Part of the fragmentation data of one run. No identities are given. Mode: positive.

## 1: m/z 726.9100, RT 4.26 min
m/z 539.374 intensité 29
m/z 588.967 intensité 21
m/z 594.353 intensité 28
m/z 596.410 intensité 19
m/z 607.865 intensité 19
m/z 610.759 intensité 21
m/z 613.227 intensité 27
m/z 640.014 intensité 18
m/z 666.239 intensité 19
m/z 668.553 intensité 36
m/z 669.414 intensité 29
m/z 681.595 intensité 22
m/z 682.422 intensité 18
m/z 690.347 intensité 21
m/z 707.463 intensité 76
m/z 708.394 intensité 81
m/z 709.332 intensité 100
m/z 710.441 intensité 32

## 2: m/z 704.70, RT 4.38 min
m/z 503.399 intensité 28
m/z 520.171 intensité 16
m/z 521.180 intensité 22
m/z 522.240 intensité 28
m/z 539.342 intensité 10
m/z 588.132 intensité 10
m/z 617.082 intensité 11
m/z 619.238 intensité 9
m/z 625.302 intensité 8
m/z 632.197 intensité 12
m/z 640.520 intensité 15
m/z 645.425 intensité 15
m/z 647.357 intensité 13
m/z 659.423 intensité 12
m/z 668.306 intensité 12
m/z 685.315 intensité 24
m/z 686.374 intensité 100
m/z 687.321 intensité 33

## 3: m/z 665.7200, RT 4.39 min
m/z 510.550 intensité 6
m/z 533.256 intensité 13
m/z 534.226 intensité 6
m/z 543.484 intensité 12
m/z 544.513 intensité 100
m/z 545.582 intensité 8
m/z 548.811 intensité 13
m/z 551.220 intensité 6
m/z 584.501 intensité 5
m/z 595.273 intensité 10
m/z 607.294 intensité 10
m/z 621.393 intensité 7
m/z 622.308 intensité 16
m/z 623.161 intensité 17
m/z 629.230 intensité 8
m/z 646.509 intensité 13
m/z 647.538 intensité 15
m/z 648.504 intensité 12

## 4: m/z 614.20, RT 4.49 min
m/z 497.280 intensité 5
m/z 499.380 intensité 4
m/z 500.235 intensité 7
m/z 509.545 intensité 4
m/z 552.977 intensité 5
m/z 555.341 intensité 100
m/z 556.533 intensité 7
m/z 557.294 intensité 28
m/z 558.309 intensité 5
m/z 569.427 intensité 7
m/z 574.795 intensité 10
m/z 577.317 intensité 8
m/z 578.199 intensité 6
m/z 595.391 intensité 18
m/z 596.312 intensité 18
m/z 597.269 intensité 4

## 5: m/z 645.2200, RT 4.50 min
m/z 513.152 intensité 32
m/z 526.406 intensité 57
m/z 528.644 intensité 49
m/z 529.503 intensité 22
m/z 563.652 intensité 21
m/z 570.507 intensité 23
m/z 584.219 intensité 69
m/z 585.185 intensité 31
m/z 586.323 intensité 95
m/z 587.127 intensité 35
m/z 600.370 intensité 51
m/z 603.646 intensité 23
m/z 608.151 intensité 69
m/z 609.288 intensité 28
m/z 614.499 intensité 37
m/z 626.412 intensité 89
m/z 627.416 intensité 100
m/z 628.402 intensité 30

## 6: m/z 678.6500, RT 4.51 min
m/z 512.455 intensité 6
m/z 557.531 intensité 63
m/z 560.295 intensité 100
m/z 561.289 intensité 16
m/z 562.311 intensité 39
m/z 600.329 intensité 6
m/z 607.077 intensité 19
m/z 618.402 intensité 11
m/z 619.404 intensité 9
m/z 620.400 intensité 27
m/z 633.464 intensité 11
m/z 634.557 intensité 19
m/z 635.262 intensité 34
m/z 640.310 intensité 6
m/z 642.261 intensité 22
m/z 647.389 intensité 6
m/z 659.367 intensité 27
m/z 660.437 intensité 45

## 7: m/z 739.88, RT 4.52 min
m/z 622.919 intensité 9
m/z 624.016 intensité 10
m/z 625.548 intensité 6
m/z 626.282 intensité 12
m/z 641.383 intensité 6
m/z 665.759 intensité 6
m/z 666.682 intensité 28
m/z 667.341 intensité 100
m/z 668.332 intensité 27
m/z 679.341 intensité 8
m/z 681.249 intensité 11
m/z 695.394 intensité 17
m/z 696.348 intensité 6
m/z 702.549 intensité 8
m/z 703.360 intensité 14
m/z 720.616 intensité 25
m/z 721.478 intensité 29
m/z 722.341 intensité 25

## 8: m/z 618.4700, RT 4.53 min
m/z 305.119 intensité 12
m/z 497.575 intensité 100
m/z 499.831 intensité 28
m/z 501.452 intensité 8
m/z 502.095 intensité 34
m/z 537.452 intensité 34
m/z 557.562 intensité 11
m/z 559.577 intensité 25
m/z 560.388 intensité 54
m/z 561.306 intensité 9
m/z 573.540 intensité 13
m/z 574.531 intensité 14
m/z 580.300 intensité 13
m/z 582.170 intensité 26
m/z 587.485 intensité 9
m/z 599.287 intensité 21
m/z 600.344 intensité 63
m/z 601.315 intensité 10

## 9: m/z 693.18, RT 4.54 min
m/z 539.445 intensité 57
m/z 572.581 intensité 100
m/z 573.543 intensité 24
m/z 576.154 intensité 86
m/z 576.980 intensité 19
m/z 620.170 intensité 79
m/z 621.288 intensité 34
m/z 632.352 intensité 24
m/z 633.084 intensité 19
m/z 634.324 intensité 66
m/z 635.263 intensité 27
m/z 648.197 intensité 54
m/z 649.156 intensité 42
m/z 656.365 intensité 49
m/z 657.315 intensité 21
m/z 664.037 intensité 17
m/z 674.419 intensité 100
m/z 675.316 intensité 80

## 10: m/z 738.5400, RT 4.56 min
m/z 533.376 intensité 4
m/z 615.637 intensité 9
m/z 617.607 intensité 12
m/z 622.301 intensité 7
m/z 640.351 intensité 7
m/z 660.297 intensité 6
m/z 665.208 intensité 50
m/z 666.241 intensité 100
m/z 667.388 intensité 19
m/z 679.324 intensité 12
m/z 693.285 intensité 14
m/z 694.269 intensité 16
m/z 701.350 intensité 5
m/z 709.333 intensité 10
m/z 710.360 intensité 6
m/z 719.327 intensité 16
m/z 720.422 intensité 18
m/z 721.400 intensité 8

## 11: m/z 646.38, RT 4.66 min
m/z 475.542 intensité 19
m/z 517.261 intensité 21
m/z 527.265 intensité 30
m/z 528.122 intensité 21
m/z 533.419 intensité 49
m/z 585.323 intensité 21
m/z 587.365 intensité 55
m/z 588.190 intensité 45
m/z 601.550 intensité 34
m/z 602.382 intensité 26
m/z 603.280 intensité 28
m/z 607.199 intensité 27
m/z 608.062 intensité 16
m/z 609.218 intensité 68
m/z 610.278 intensité 54
m/z 615.385 intensité 27
m/z 627.488 intensité 91
m/z 628.352 intensité 100

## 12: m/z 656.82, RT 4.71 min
m/z 528.500 intensité 15
m/z 538.332 intensité 21
m/z 539.994 intensité 17
m/z 540.791 intensité 14
m/z 542.043 intensité 46
m/z 543.423 intensité 22
m/z 560.274 intensité 21
m/z 596.312 intensité 21
m/z 597.547 intensité 17
m/z 598.528 intensité 32
m/z 599.298 intensité 32
m/z 612.344 intensité 39
m/z 613.438 intensité 17
m/z 620.238 intensité 40
m/z 626.218 intensité 13
m/z 638.338 intensité 100
m/z 639.270 intensité 76
m/z 640.231 intensité 16

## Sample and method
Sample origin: Pseudoalteromonas sp. OT59
Acquired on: LTQ FT
Treatment: monoculture
Dataset: Interaction between Pseudoalteromonas sp OT59 and Penicillium citrinum
Repository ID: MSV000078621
